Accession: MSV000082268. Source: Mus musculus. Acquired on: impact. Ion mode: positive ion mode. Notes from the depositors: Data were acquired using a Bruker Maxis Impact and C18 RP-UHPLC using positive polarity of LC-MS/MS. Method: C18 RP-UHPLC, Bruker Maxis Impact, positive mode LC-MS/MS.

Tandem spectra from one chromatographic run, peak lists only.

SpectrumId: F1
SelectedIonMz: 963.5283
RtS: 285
mz_array: [86.096, 136.074, 169.131, 183.147, 197.126, 211.142, 231.168, 258.105, 292.126, 299.204, 421.167, 441.303, 559.321, 583.315, 615.864, 730.945, 731.446, 797.409, 797.743, 798.411, 798.915, 871.947, 872.449, 872.948, 921.520, 928.488, 928.989, 929.491]
intensity_array: [389, 898, 737, 458, 634, 439, 999, 398, 464, 696, 368, 522, 326, 334, 350, 422, 405, 480, 352, 671, 474, 655, 631, 352, 307, 952, 904, 591]

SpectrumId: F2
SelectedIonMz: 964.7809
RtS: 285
mz_array: [86.096, 136.074, 169.132, 183.147, 197.126, 211.141, 231.168, 258.105, 292.125, 299.204, 421.167, 441.302, 559.320, 615.865, 730.946, 731.446, 797.073, 797.411, 797.744, 798.413, 798.914, 871.947, 872.448, 872.948, 921.519, 928.487, 928.989, 929.491]
intensity_array: [416, 800, 654, 395, 542, 404, 999, 408, 515, 672, 326, 547, 341, 385, 418, 436, 331, 487, 364, 592, 470, 587, 662, 318, 310, 901, 925, 564]

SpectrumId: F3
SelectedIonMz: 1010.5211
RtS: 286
mz_array: [120.080, 169.132, 173.127, 197.126, 199.105, 201.121, 226.116, 227.099, 245.122, 296.193, 300.188, 323.166, 326.170, 342.174, 392.189, 395.222, 410.200, 453.238, 455.263, 475.218, 491.254, 526.264, 537.296, 583.314, 584.322, 638.341, 640.358, 641.365]
intensity_array: [529, 341, 293, 400, 410, 819, 350, 640, 407, 274, 648, 454, 451, 361, 804, 273, 609, 280, 397, 679, 299, 329, 268, 999, 270, 534, 927, 293]

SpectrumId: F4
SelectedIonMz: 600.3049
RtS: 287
mz_array: [70.064, 72.082, 120.079, 121.082, 166.084, 169.095, 199.106, 217.130, 227.100, 228.102, 245.124, 265.152, 267.146, 268.151, 295.140, 296.143, 298.171, 316.161, 326.167, 374.166, 392.193, 394.209, 395.209, 465.241, 471.221, 491.247, 562.292, 570.282]
intensity_array: [66, 78, 999, 110, 270, 132, 234, 231, 633, 97, 319, 178, 474, 116, 640, 173, 81, 152, 149, 115, 103, 203, 70, 112, 221, 144, 87, 81]

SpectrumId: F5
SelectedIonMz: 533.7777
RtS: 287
mz_array: [70.066, 72.081, 120.080, 121.082, 141.099, 169.095, 180.099, 181.098, 199.106, 217.131, 218.136, 219.145, 220.149, 227.099, 228.104, 245.126, 246.127, 247.141, 248.137, 279.167, 298.151, 316.167, 318.176, 326.169, 374.165, 415.227, 465.247, 471.213]
intensity_array: [62, 59, 999, 60, 53, 111, 508, 79, 139, 326, 71, 283, 63, 416, 38, 263, 56, 156, 39, 54, 36, 53, 60, 120, 54, 53, 50, 100]

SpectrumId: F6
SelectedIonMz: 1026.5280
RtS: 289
mz_array: [86.095, 101.070, 120.081, 136.075, 169.132, 173.125, 187.142, 197.124, 201.120, 202.122, 211.139, 217.130, 226.114, 227.102, 231.167, 245.124, 261.120, 292.127, 296.194, 300.187, 301.188, 340.154, 453.242, 463.253, 475.217, 583.314, 638.348, 710.031]
intensity_array: [131, 120, 227, 278, 128, 520, 161, 111, 936, 152, 125, 141, 223, 175, 149, 142, 110, 134, 128, 999, 147, 219, 112, 287, 276, 125, 164, 108]

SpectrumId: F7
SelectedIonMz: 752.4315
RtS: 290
mz_array: [70.066, 86.096, 120.079, 136.074, 169.132, 181.095, 183.147, 185.163, 197.127, 211.142, 226.116, 231.167, 233.162, 234.165, 249.156, 258.105, 261.157, 262.161, 292.124, 374.240, 375.243, 405.209, 421.167, 441.300, 534.251, 537.305, 665.358, 711.389]
intensity_array: [142, 351, 386, 259, 223, 88, 207, 154, 195, 137, 81, 542, 646, 88, 138, 154, 999, 170, 207, 410, 122, 169, 166, 91, 90, 88, 92, 119]

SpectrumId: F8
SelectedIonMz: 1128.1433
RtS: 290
mz_array: [120.079, 211.141, 233.162, 244.127, 245.129, 258.106, 261.157, 262.160, 292.127, 374.240, 375.242, 405.208, 421.169, 441.303, 509.307, 534.250, 537.299, 601.329, 602.331, 665.357, 766.406, 794.398, 795.403, 1012.561, 1013.062, 1069.103, 1103.599, 1128.143]
intensity_array: [131, 123, 240, 585, 105, 129, 719, 102, 163, 586, 131, 159, 197, 308, 120, 109, 183, 216, 129, 192, 106, 522, 218, 109, 130, 101, 102, 999]

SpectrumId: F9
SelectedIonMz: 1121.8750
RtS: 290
mz_array: [120.079, 136.074, 169.131, 185.163, 197.126, 211.142, 213.158, 231.167, 244.126, 245.127, 258.105, 261.156, 292.126, 310.209, 374.240, 421.167, 441.302, 455.261, 601.327, 602.331, 730.944, 731.444, 744.407, 794.401, 1008.536, 1008.867, 1032.598, 1094.663]
intensity_array: [248, 277, 283, 171, 313, 256, 197, 259, 999, 218, 170, 342, 247, 301, 258, 224, 361, 164, 989, 353, 319, 269, 160, 212, 173, 183, 203, 218]

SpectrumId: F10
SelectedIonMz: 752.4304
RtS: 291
mz_array: [70.066, 86.097, 120.080, 136.074, 155.079, 169.130, 181.094, 183.147, 185.163, 187.139, 197.127, 211.143, 213.159, 226.115, 231.167, 233.128, 233.159, 249.158, 258.104, 261.156, 277.155, 292.123, 374.241, 375.244, 405.210, 421.169, 425.245, 537.299]
intensity_array: [169, 511, 302, 348, 110, 299, 119, 291, 245, 124, 136, 208, 175, 233, 541, 114, 538, 116, 145, 999, 141, 142, 479, 172, 160, 123, 112, 127]

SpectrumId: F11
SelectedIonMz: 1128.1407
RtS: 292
mz_array: [120.078, 147.075, 169.132, 197.126, 211.141, 226.114, 227.100, 244.126, 245.128, 258.144, 261.156, 323.170, 326.168, 340.158, 374.236, 392.186, 410.199, 440.245, 453.240, 475.216, 491.255, 583.317, 640.358, 673.329, 764.409, 764.913, 794.401, 1128.144]
intensity_array: [109, 122, 120, 106, 97, 86, 121, 999, 162, 156, 160, 96, 103, 103, 103, 100, 88, 87, 88, 98, 91, 105, 102, 94, 125, 154, 100, 159]

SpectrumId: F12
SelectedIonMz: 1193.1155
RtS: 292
mz_array: [105.065, 120.079, 197.126, 216.096, 260.158, 285.115, 300.187, 303.127, 323.167, 340.160, 392.190, 398.200, 410.201, 455.260, 491.255, 509.265, 517.260, 526.265, 543.307, 601.328, 602.330, 638.344, 640.360, 641.362, 933.527, 968.513, 1032.598, 1033.596]
intensity_array: [118, 91, 112, 529, 95, 182, 91, 262, 135, 106, 195, 161, 199, 138, 148, 91, 102, 113, 102, 999, 366, 141, 935, 307, 93, 104, 210, 122]

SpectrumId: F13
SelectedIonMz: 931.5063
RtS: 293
mz_array: [86.096, 120.079, 136.074, 143.116, 169.131, 171.111, 183.147, 197.125, 211.141, 231.168, 233.126, 258.105, 261.120, 292.127, 421.166, 441.301, 613.796, 614.298, 649.315, 649.816, 722.847, 723.348, 734.366, 779.387, 779.892, 835.932, 836.434, 921.494]
intensity_array: [359, 361, 582, 794, 410, 391, 297, 371, 379, 849, 585, 318, 520, 385, 318, 388, 435, 352, 999, 495, 539, 315, 391, 508, 459, 323, 310, 304]

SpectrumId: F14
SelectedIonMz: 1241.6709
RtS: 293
mz_array: [143.117, 211.142, 421.167, 441.303, 649.315, 649.816, 722.851, 723.349, 730.945, 731.446, 734.366, 734.869, 779.392, 779.890, 807.901, 808.400, 864.443, 864.942, 865.443, 920.981, 921.486, 1094.664, 1131.064, 1131.566, 1132.065, 1151.684, 1152.687, 1241.673]
intensity_array: [372, 368, 452, 958, 873, 503, 427, 358, 772, 624, 773, 573, 443, 465, 793, 645, 890, 887, 523, 727, 607, 458, 858, 958, 639, 999, 573, 715]

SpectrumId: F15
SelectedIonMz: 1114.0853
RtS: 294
mz_array: [120.080, 136.074, 197.124, 200.101, 226.115, 227.101, 249.123, 323.170, 326.170, 340.160, 342.177, 392.187, 410.203, 453.241, 455.263, 475.216, 476.217, 583.319, 584.321, 638.341, 640.359, 728.387, 729.388, 891.447, 1032.594, 1033.604, 1057.528, 1058.520]
intensity_array: [198, 238, 302, 192, 251, 620, 219, 232, 552, 181, 184, 212, 209, 227, 319, 999, 184, 744, 340, 308, 274, 460, 200, 267, 420, 290, 396, 221]

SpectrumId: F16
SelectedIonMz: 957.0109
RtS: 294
mz_array: [150.057, 197.126, 199.105, 217.131, 226.116, 227.100, 245.125, 249.124, 263.134, 326.167, 340.158, 342.178, 365.215, 453.240, 455.258, 475.216, 476.221, 583.317, 584.321, 609.333, 638.344, 809.410, 834.465, 867.957, 868.456, 871.461, 908.479, 933.530]
intensity_array: [207, 197, 280, 261, 353, 754, 285, 249, 185, 497, 659, 280, 231, 352, 358, 899, 233, 999, 341, 250, 409, 271, 210, 254, 257, 230, 292, 342]

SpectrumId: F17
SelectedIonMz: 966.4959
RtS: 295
mz_array: [136.074, 197.126, 217.131, 226.116, 227.100, 235.142, 245.126, 263.136, 296.194, 299.132, 326.168, 337.220, 340.159, 342.174, 360.188, 365.216, 425.247, 453.241, 475.217, 507.254, 540.259, 583.320, 609.334, 638.342, 709.688, 710.026, 861.110, 871.464]
intensity_array: [455, 257, 668, 468, 680, 573, 474, 568, 242, 240, 462, 436, 999, 224, 377, 512, 214, 434, 796, 224, 237, 543, 300, 278, 291, 370, 240, 258]

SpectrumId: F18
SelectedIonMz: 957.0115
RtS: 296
mz_array: [120.079, 150.056, 199.105, 217.130, 226.116, 227.100, 245.125, 249.122, 263.135, 296.193, 326.167, 337.221, 340.157, 342.177, 365.214, 453.241, 455.259, 475.217, 476.219, 583.318, 584.320, 609.332, 638.343, 809.409, 868.456, 871.462, 908.476, 933.529]
intensity_array: [176, 190, 238, 228, 308, 722, 252, 291, 191, 187, 500, 184, 691, 292, 319, 327, 348, 911, 226, 999, 323, 246, 391, 232, 205, 230, 247, 312]

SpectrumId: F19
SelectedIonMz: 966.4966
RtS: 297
mz_array: [86.096, 120.079, 136.074, 169.132, 187.141, 197.126, 213.088, 217.131, 226.116, 227.100, 235.142, 245.126, 249.123, 263.135, 267.084, 299.130, 326.167, 337.221, 340.159, 360.188, 365.215, 453.242, 454.239, 475.219, 583.319, 584.315, 609.329, 710.367]
intensity_array: [389, 338, 497, 263, 256, 257, 309, 641, 573, 644, 669, 566, 255, 622, 294, 259, 440, 463, 999, 301, 333, 507, 278, 757, 467, 269, 470, 277]

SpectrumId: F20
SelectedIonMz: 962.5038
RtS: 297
mz_array: [120.080, 136.074, 169.130, 187.142, 197.125, 217.132, 226.115, 227.098, 235.141, 245.123, 263.136, 326.167, 337.219, 340.157, 360.188, 365.213, 392.188, 410.199, 453.237, 455.260, 475.215, 540.254, 583.316, 609.332, 638.341, 640.360, 742.863, 871.459]
intensity_array: [677, 405, 342, 455, 512, 683, 741, 999, 701, 626, 632, 611, 474, 898, 359, 534, 343, 363, 599, 449, 942, 373, 738, 619, 404, 339, 356, 340]

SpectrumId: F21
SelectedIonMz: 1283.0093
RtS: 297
mz_array: [217.130, 227.100, 245.125, 263.136, 326.168, 340.158, 360.188, 365.215, 453.239, 455.259, 475.217, 476.220, 507.253, 583.316, 584.323, 603.276, 609.333, 638.343, 639.350, 867.950, 868.453, 871.463, 1032.599, 1056.058, 1056.555, 1057.053, 1057.533, 1058.530]
intensity_array: [88, 339, 116, 112, 285, 162, 98, 99, 88, 111, 999, 231, 106, 398, 123, 90, 83, 228, 90, 115, 109, 117, 127, 179, 222, 134, 317, 163]

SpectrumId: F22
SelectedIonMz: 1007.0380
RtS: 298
mz_array: [197.126, 199.105, 201.120, 226.116, 227.100, 249.123, 296.193, 300.188, 326.167, 340.158, 342.178, 453.240, 455.258, 463.249, 475.217, 476.219, 537.297, 583.317, 584.320, 609.333, 638.345, 707.372, 809.413, 834.465, 908.478, 933.533, 968.008, 968.515]
intensity_array: [172, 195, 327, 216, 712, 272, 219, 613, 500, 547, 264, 390, 329, 265, 982, 245, 172, 999, 368, 168, 483, 203, 236, 173, 217, 192, 181, 199]

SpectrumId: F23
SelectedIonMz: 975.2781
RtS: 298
mz_array: [105.032, 107.047, 120.081, 129.098, 136.073, 213.090, 214.091, 217.131, 226.116, 249.071, 267.083, 268.086, 335.069, 430.119, 447.121, 534.142, 541.162, 542.166, 551.147, 552.149, 603.161, 604.165, 645.187, 646.191, 647.198, 707.187, 708.189, 975.280]
intensity_array: [10, 23, 19, 12, 8, 14, 10, 9, 16, 9, 31, 13, 9, 14, 43, 12, 51, 15, 75, 19, 65, 17, 95, 38, 10, 72, 25, 999]

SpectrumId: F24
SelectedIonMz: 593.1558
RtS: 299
mz_array: [105.032, 106.035, 109.027, 135.040, 169.048, 179.029, 180.033, 209.040, 211.056, 241.081, 257.074, 291.082, 292.083, 309.091, 317.095, 331.075, 332.079, 333.079, 437.114, 439.132, 443.128, 455.124, 549.166, 550.171, 593.157]
intensity_array: [390, 38, 36, 38, 26, 356, 22, 30, 40, 92, 28, 87, 21, 30, 26, 895, 173, 19, 32, 29, 20, 26, 112, 37, 999]

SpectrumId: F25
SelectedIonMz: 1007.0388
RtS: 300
mz_array: [120.080, 173.126, 197.125, 199.107, 201.121, 226.115, 227.100, 249.124, 296.193, 300.187, 301.189, 326.166, 340.158, 342.177, 365.213, 453.240, 455.258, 463.252, 475.216, 476.219, 583.318, 584.320, 638.343, 707.368, 809.413, 908.480, 933.530, 968.518]
intensity_array: [166, 182, 180, 221, 416, 258, 676, 277, 200, 519, 168, 507, 532, 297, 171, 333, 350, 206, 927, 275, 999, 342, 375, 189, 209, 246, 234, 180]

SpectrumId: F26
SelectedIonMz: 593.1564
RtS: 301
mz_array: [105.032, 106.033, 109.028, 135.041, 169.049, 179.029, 180.033, 211.053, 241.079, 291.082, 317.099, 331.034, 331.075, 332.075, 333.077, 439.128, 455.127, 549.168, 550.166, 593.154]
intensity_array: [473, 42, 58, 40, 32, 369, 60, 46, 77, 76, 33, 34, 999, 185, 44, 38, 56, 67, 65, 789]

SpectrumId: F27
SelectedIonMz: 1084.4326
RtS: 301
mz_array: [86.097, 120.079, 129.100, 187.142, 211.141, 215.136, 226.116, 245.183, 278.148, 296.156, 323.168, 354.210, 367.229, 392.186, 395.223, 410.200, 431.207, 491.256, 524.311, 526.264, 673.328, 676.373, 969.031, 969.285, 969.536, 969.783, 1014.194, 1014.525]
intensity_array: [186, 963, 138, 999, 129, 401, 242, 398, 195, 244, 213, 193, 149, 170, 381, 140, 147, 144, 141, 273, 208, 149, 260, 301, 262, 139, 244, 214]

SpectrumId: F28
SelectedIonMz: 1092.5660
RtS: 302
mz_array: [120.080, 146.115, 159.110, 187.141, 212.136, 215.136, 226.117, 231.167, 295.138, 296.155, 313.145, 323.170, 367.231, 392.189, 393.190, 394.204, 395.226, 410.199, 411.201, 491.255, 492.256, 509.265, 526.261, 640.359, 641.361, 654.374, 655.365, 673.332]
intensity_array: [579, 197, 227, 724, 240, 331, 242, 198, 221, 208, 204, 593, 186, 993, 222, 207, 381, 659, 182, 609, 218, 230, 241, 999, 428, 492, 332, 255]

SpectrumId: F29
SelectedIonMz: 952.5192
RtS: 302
mz_array: [86.096, 101.069, 110.069, 120.080, 129.100, 136.074, 169.132, 183.147, 187.141, 188.145, 197.125, 211.140, 215.137, 216.132, 217.131, 226.116, 227.100, 245.185, 278.146, 296.156, 323.168, 354.208, 367.230, 395.225, 410.199, 526.264, 583.319, 676.377]
intensity_array: [173, 119, 93, 659, 138, 157, 111, 113, 999, 138, 96, 119, 303, 95, 99, 181, 107, 142, 196, 154, 127, 108, 96, 202, 92, 113, 92, 122]

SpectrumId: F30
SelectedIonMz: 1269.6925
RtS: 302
mz_array: [120.079, 187.142, 197.127, 199.105, 211.142, 215.137, 226.114, 227.101, 231.167, 326.167, 340.159, 395.221, 409.240, 455.260, 457.260, 458.266, 583.316, 584.322, 585.319, 638.343, 673.333, 871.459, 1014.530, 1032.598, 1033.600, 1034.596, 1039.568, 1040.575]
intensity_array: [129, 205, 117, 126, 121, 124, 127, 270, 117, 290, 173, 151, 135, 134, 999, 162, 587, 178, 151, 258, 145, 119, 119, 251, 117, 116, 331, 264]
